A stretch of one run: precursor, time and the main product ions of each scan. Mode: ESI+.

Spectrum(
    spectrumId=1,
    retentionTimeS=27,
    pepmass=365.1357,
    ms2={130.065: 0.312, 132.079: 0.124, 144.082: 0.655, 155.001: 0.304, 156.080: 1.000, 158.096: 0.194, 160.076: 0.260, 168.080: 0.374, 170.060: 0.758, 173.011: 0.282, 182.060: 0.411, 184.075: 0.818, 188.069: 0.340, 191.023: 0.225, 198.090: 0.110, 202.086: 0.704, 208.075: 0.142, 212.071: 0.324, 224.069: 0.129, 228.064: 0.209, 229.096: 0.187, 230.080: 0.789, 247.048: 0.466, 254.080: 0.127, 258.111: 0.222, 314.103: 0.121, 332.112: 0.192, 365.135: 0.617}
)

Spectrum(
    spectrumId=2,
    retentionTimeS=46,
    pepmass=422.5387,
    ms2={98.979: 0.174, 112.992: 0.174, 131.001: 1.000, 149.012: 0.423, 167.021: 0.174, 233.081: 0.147}
)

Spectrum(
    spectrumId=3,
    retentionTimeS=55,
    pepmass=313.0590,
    ms2={105.033: 0.593, 106.037: 0.025, 123.042: 0.020, 131.001: 0.140, 149.010: 0.091, 149.060: 1.000, 150.061: 0.041, 167.023: 0.044, 175.008: 0.029, 193.017: 0.096, 211.027: 0.079}
)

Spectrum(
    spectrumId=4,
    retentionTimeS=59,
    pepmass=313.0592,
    ms2={105.033: 0.659, 106.041: 0.026, 109.065: 0.018, 131.000: 0.108, 149.011: 0.066, 149.059: 1.000, 150.062: 0.035, 167.024: 0.032, 175.003: 0.024, 179.001: 0.017, 193.015: 0.059, 197.010: 0.021, 211.027: 0.050, 215.022: 0.019}
)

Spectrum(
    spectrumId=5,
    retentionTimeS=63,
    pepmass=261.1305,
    ms2={88.953: 0.018, 98.974: 0.021, 112.989: 0.021, 123.079: 0.020, 131.002: 0.171, 149.012: 0.102, 167.021: 0.038, 205.036: 0.032, 261.130: 1.000}
)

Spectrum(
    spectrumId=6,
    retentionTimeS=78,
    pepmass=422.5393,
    ms2={112.992: 0.243, 131.001: 1.000, 149.013: 0.489, 167.022: 0.289, 233.082: 0.204, 246.978: 0.188}
)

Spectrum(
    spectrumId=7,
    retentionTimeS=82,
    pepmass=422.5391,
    ms2={105.034: 0.201, 131.001: 1.000, 149.011: 0.695, 162.977: 0.195, 167.023: 0.331, 351.957: 0.211, 393.977: 0.215}
)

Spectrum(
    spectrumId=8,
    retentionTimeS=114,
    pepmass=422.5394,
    ms2={131.002: 1.000, 149.012: 0.599, 165.055: 0.126, 167.021: 0.163, 290.926: 0.123, 393.973: 0.117}
)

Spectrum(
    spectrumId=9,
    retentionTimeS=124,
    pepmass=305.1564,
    ms2={105.033: 0.034, 123.083: 0.041, 131.002: 0.069, 137.059: 0.123, 164.984: 0.055, 305.157: 1.000}
)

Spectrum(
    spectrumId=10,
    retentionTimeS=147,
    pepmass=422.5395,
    ms2={131.002: 1.000, 149.012: 0.874, 331.957: 0.170, 347.073: 0.187, 415.968: 0.201}
)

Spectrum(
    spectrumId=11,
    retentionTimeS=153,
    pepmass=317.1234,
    ms2={85.028: 0.039, 105.034: 0.449, 139.042: 0.015, 139.075: 0.035, 149.060: 1.000, 150.063: 0.090, 151.067: 0.025, 153.056: 0.022, 157.084: 0.043, 164.046: 0.016, 166.064: 0.023, 167.070: 0.042, 170.056: 0.027, 178.060: 0.056, 179.034: 0.038, 181.082: 0.024, 182.058: 0.102, 193.047: 0.016, 194.057: 0.114, 195.065: 0.020, 197.081: 0.085, 204.077: 0.021, 209.083: 0.023, 219.065: 0.018, 219.103: 0.018, 220.076: 0.033, 235.095: 0.024, 263.089: 0.026}
)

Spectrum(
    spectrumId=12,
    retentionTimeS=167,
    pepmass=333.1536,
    ms2={105.034: 0.416, 131.003: 0.067, 149.061: 1.000, 150.064: 0.158, 287.143: 0.056, 333.152: 0.878}
)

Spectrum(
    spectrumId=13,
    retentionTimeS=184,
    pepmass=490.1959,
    ms2={131.086: 0.056, 133.101: 0.114, 135.116: 0.071, 143.086: 0.079, 145.101: 0.156, 147.116: 0.100, 157.102: 0.415, 159.117: 0.228, 169.102: 0.088, 171.119: 0.098, 173.134: 0.066, 175.119: 0.077, 183.118: 0.094, 185.130: 0.052, 197.135: 0.113, 199.148: 0.295, 211.148: 0.060, 225.166: 0.075, 253.197: 1.000, 254.200: 0.269, 257.135: 0.139, 267.157: 0.095, 268.181: 0.063, 271.207: 0.494, 272.210: 0.074, 351.164: 0.081, 353.249: 0.086, 372.202: 0.066}
)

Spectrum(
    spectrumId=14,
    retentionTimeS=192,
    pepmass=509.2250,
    ms2={89.060: 0.043, 131.005: 0.047, 137.097: 0.057, 149.061: 0.040, 181.054: 0.075, 195.088: 0.041, 215.024: 0.047, 251.128: 0.066, 265.107: 0.080, 265.140: 0.061, 267.121: 0.044, 267.159: 0.391, 283.157: 0.045, 337.105: 0.197, 393.210: 0.043, 451.221: 0.251, 509.225: 1.000}
)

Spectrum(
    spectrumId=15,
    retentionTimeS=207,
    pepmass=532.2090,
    ms2={122.028: 0.214, 133.103: 0.106, 143.087: 0.128, 145.102: 0.165, 149.098: 0.101, 155.087: 0.161, 157.102: 0.405, 159.119: 0.311, 169.103: 0.093, 183.119: 0.180, 197.133: 0.111, 209.135: 0.181, 211.150: 0.176, 215.181: 0.105, 221.134: 0.127, 235.149: 0.099, 251.181: 0.212, 253.196: 0.214, 267.166: 0.183, 277.197: 0.555, 278.201: 0.121, 293.191: 0.111, 295.208: 1.000, 296.211: 0.250, 327.181: 0.336, 328.183: 0.104, 416.229: 0.123, 515.182: 0.332}
)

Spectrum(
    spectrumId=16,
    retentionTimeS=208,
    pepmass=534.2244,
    ms2={107.086: 0.133, 133.102: 0.205, 140.054: 0.139, 145.102: 0.308, 147.118: 0.173, 157.103: 0.488, 159.118: 0.434, 171.118: 0.167, 183.118: 0.173, 185.134: 0.144, 186.060: 0.481, 197.135: 0.142, 209.134: 0.175, 211.148: 0.231, 223.150: 0.209, 237.166: 0.133, 253.197: 1.000, 254.200: 0.240, 277.198: 0.164, 279.213: 0.972, 280.217: 0.299, 295.207: 0.156, 297.224: 0.391, 311.186: 0.146, 351.166: 0.252, 377.181: 0.150, 400.235: 0.187, 418.244: 0.138}
)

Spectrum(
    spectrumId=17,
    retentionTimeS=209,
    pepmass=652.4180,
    ms2={89.061: 0.302, 90.064: 0.022, 131.071: 0.044, 133.087: 0.578, 134.092: 0.048, 175.097: 0.025, 177.113: 0.266, 178.116: 0.024, 209.080: 0.015, 221.140: 0.041, 228.972: 0.021, 246.981: 0.023, 265.167: 0.052, 283.177: 0.017, 307.154: 0.045, 309.192: 0.024, 337.108: 1.000, 338.111: 0.173, 339.113: 0.030, 341.164: 0.028, 353.218: 0.018, 365.139: 0.034, 505.181: 0.034, 561.206: 0.017, 607.246: 0.017, 635.391: 0.104, 636.398: 0.039, 652.420: 0.041}
)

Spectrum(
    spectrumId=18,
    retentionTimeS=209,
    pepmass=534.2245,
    ms2={121.104: 0.145, 122.027: 0.136, 131.088: 0.161, 133.102: 0.282, 143.087: 0.136, 145.102: 0.345, 147.118: 0.185, 155.088: 0.163, 157.103: 0.524, 159.119: 0.507, 171.118: 0.189, 185.133: 0.164, 186.060: 0.378, 197.134: 0.174, 199.150: 0.167, 211.151: 0.254, 213.165: 0.148, 215.182: 0.144, 223.152: 0.237, 253.198: 0.866, 254.201: 0.280, 277.198: 0.196, 279.214: 1.000, 280.217: 0.240, 295.210: 0.195, 297.223: 0.332, 351.165: 0.190, 400.234: 0.147}
)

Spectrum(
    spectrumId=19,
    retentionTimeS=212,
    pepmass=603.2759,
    ms2={181.054: 0.017, 205.088: 0.014, 209.048: 0.017, 209.081: 0.011, 227.061: 0.228, 228.066: 0.037, 245.072: 0.551, 246.076: 0.060, 249.066: 0.014, 263.083: 0.772, 264.085: 0.078, 265.087: 0.011, 265.142: 0.016, 267.076: 0.010, 281.094: 0.091, 282.097: 0.010, 337.108: 0.013, 365.140: 0.023, 415.168: 1.000, 416.172: 0.231, 417.170: 0.040, 419.159: 0.019, 428.285: 0.023, 433.179: 0.053, 434.190: 0.011}
)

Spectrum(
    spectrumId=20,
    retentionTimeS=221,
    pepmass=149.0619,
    ms2={77.040: 0.194, 78.044: 0.017, 81.036: 0.016, 95.051: 0.088, 105.035: 1.000, 106.038: 0.059, 149.062: 0.171}
)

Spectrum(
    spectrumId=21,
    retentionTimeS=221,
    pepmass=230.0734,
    ms2={77.040: 0.045, 95.050: 0.034, 100.994: 0.015, 105.035: 1.000, 106.038: 0.062, 117.002: 0.017, 119.004: 0.017, 145.020: 0.032, 147.987: 0.049, 149.062: 0.499, 150.064: 0.032, 160.994: 0.315, 161.996: 0.013, 163.029: 0.048, 164.984: 0.011, 165.996: 0.052, 179.004: 0.340, 180.011: 0.012, 181.040: 0.027, 184.007: 0.040, 197.016: 0.392, 198.018: 0.023, 202.017: 0.041, 215.026: 0.473, 216.031: 0.027, 219.018: 0.013}
)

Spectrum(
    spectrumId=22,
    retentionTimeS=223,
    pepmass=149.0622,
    ms2={77.040: 0.249, 81.036: 0.016, 95.051: 0.138, 105.035: 1.000, 106.039: 0.058, 149.062: 0.146}
)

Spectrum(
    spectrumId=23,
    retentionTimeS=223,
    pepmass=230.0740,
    ms2={77.041: 0.072, 81.035: 0.021, 95.051: 0.033, 105.035: 1.000, 106.039: 0.037, 117.002: 0.017, 119.004: 0.019, 137.017: 0.016, 145.018: 0.025, 147.985: 0.066, 149.062: 0.548, 150.067: 0.061, 160.994: 0.214, 163.031: 0.032, 165.998: 0.042, 179.005: 0.236, 181.039: 0.020, 182.999: 0.013, 184.008: 0.068, 197.015: 0.287, 198.020: 0.021, 202.018: 0.047, 215.027: 0.319, 216.030: 0.025}
)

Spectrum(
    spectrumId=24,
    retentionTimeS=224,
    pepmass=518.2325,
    ms2={95.087: 0.074, 121.103: 0.075, 131.088: 0.072, 133.103: 0.209, 145.104: 0.245, 147.119: 0.133, 149.135: 0.120, 157.104: 0.285, 159.119: 0.272, 161.135: 0.081, 171.120: 0.078, 173.135: 0.069, 185.136: 0.121, 199.152: 0.105, 211.150: 0.076, 213.168: 0.171, 225.167: 0.087, 253.199: 0.075, 255.216: 0.204, 279.216: 0.171, 281.231: 1.000, 282.234: 0.251, 297.226: 0.182, 313.204: 0.084, 379.199: 0.199, 395.196: 0.121, 402.253: 0.080, 500.222: 0.130}
)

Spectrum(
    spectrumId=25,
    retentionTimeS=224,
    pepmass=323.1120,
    ms2={87.028: 0.103, 93.072: 0.042, 100.042: 0.069, 102.035: 0.042, 105.035: 1.000, 105.073: 0.064, 106.037: 0.049, 109.064: 0.035, 119.087: 0.047, 128.055: 0.538, 129.058: 0.046, 131.003: 0.039, 135.083: 0.036, 136.925: 0.054, 145.076: 0.041, 146.066: 0.056, 157.104: 0.043, 162.058: 0.307, 165.093: 0.037, 172.947: 0.040, 173.133: 0.036, 174.061: 0.273, 181.053: 0.071, 203.110: 0.037, 277.102: 0.086, 305.099: 0.051, 313.060: 0.037, 321.173: 0.036}
)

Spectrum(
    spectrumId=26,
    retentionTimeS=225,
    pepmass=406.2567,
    ms2={105.035: 0.400, 110.072: 0.158, 119.088: 0.143, 131.004: 0.203, 145.101: 0.152, 157.104: 0.449, 159.120: 0.214, 171.117: 0.327, 179.006: 0.184, 181.050: 0.184, 185.132: 0.173, 195.090: 0.421, 196.094: 0.145, 197.018: 0.148, 215.023: 0.143, 233.084: 1.000, 234.085: 0.209, 246.987: 0.171, 249.051: 0.160, 255.213: 0.150, 267.066: 0.152, 281.233: 0.207, 285.071: 0.147, 347.027: 0.199, 365.029: 0.579, 403.229: 0.188, 404.194: 0.180, 406.259: 0.750}
)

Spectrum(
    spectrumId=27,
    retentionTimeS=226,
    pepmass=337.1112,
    ms2={87.029: 0.053, 95.053: 0.054, 105.035: 0.096, 106.067: 0.102, 114.038: 0.051, 120.084: 0.073, 123.083: 0.055, 128.056: 0.057, 136.927: 0.057, 149.013: 0.050, 154.934: 0.073, 160.045: 0.061, 172.946: 0.108, 179.158: 0.082, 190.956: 0.048, 197.014: 0.044, 203.109: 0.066, 207.153: 0.345, 225.163: 0.190, 290.101: 0.038, 321.223: 1.000, 322.228: 0.058, 337.110: 0.449}
)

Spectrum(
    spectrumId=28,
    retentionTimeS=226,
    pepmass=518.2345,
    ms2={105.073: 0.063, 121.103: 0.065, 133.103: 0.229, 145.104: 0.234, 147.120: 0.134, 149.135: 0.105, 157.103: 0.262, 159.119: 0.202, 161.135: 0.085, 171.120: 0.080, 173.136: 0.119, 185.136: 0.142, 187.152: 0.087, 199.152: 0.097, 201.167: 0.062, 211.152: 0.092, 213.167: 0.132, 225.168: 0.081, 239.184: 0.072, 255.215: 0.163, 279.215: 0.072, 281.232: 1.000, 282.234: 0.224, 305.142: 0.071, 313.205: 0.066, 379.200: 0.204, 402.256: 0.064, 500.223: 0.104}
)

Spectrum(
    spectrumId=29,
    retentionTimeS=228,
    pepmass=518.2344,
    ms2={107.087: 0.168, 119.088: 0.113, 121.104: 0.142, 131.087: 0.124, 133.104: 0.472, 137.099: 0.199, 145.104: 0.212, 147.120: 0.114, 149.135: 0.187, 157.105: 0.220, 159.120: 0.181, 161.134: 0.157, 171.120: 0.097, 173.135: 0.110, 185.135: 0.114, 187.151: 0.098, 191.146: 0.224, 199.151: 0.121, 211.152: 0.121, 213.167: 0.150, 255.215: 0.172, 277.112: 0.096, 279.216: 0.161, 281.232: 1.000, 282.234: 0.287, 297.228: 0.106, 379.199: 0.190, 500.221: 0.108}
)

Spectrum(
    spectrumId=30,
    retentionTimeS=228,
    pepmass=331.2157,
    ms2={105.035: 0.316, 105.070: 0.042, 119.086: 0.046, 139.118: 0.038, 149.010: 0.039, 149.062: 1.000, 150.065: 0.075, 167.089: 0.050, 255.119: 0.049, 329.201: 0.065, 331.216: 0.739}
)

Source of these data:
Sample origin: Homo sapiens
MS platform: maXis
Preparation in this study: Stool swabs extracted in 1:9 water:ethanol overnight at -20 C; milk extracted with methanol (1:4), resuspended in 1:1 methanol:water. C18 UHPLC, Bruker maXis HD qToF, positive mode MS/MS.
Material: infant stool
Clinical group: preterm infant
Method: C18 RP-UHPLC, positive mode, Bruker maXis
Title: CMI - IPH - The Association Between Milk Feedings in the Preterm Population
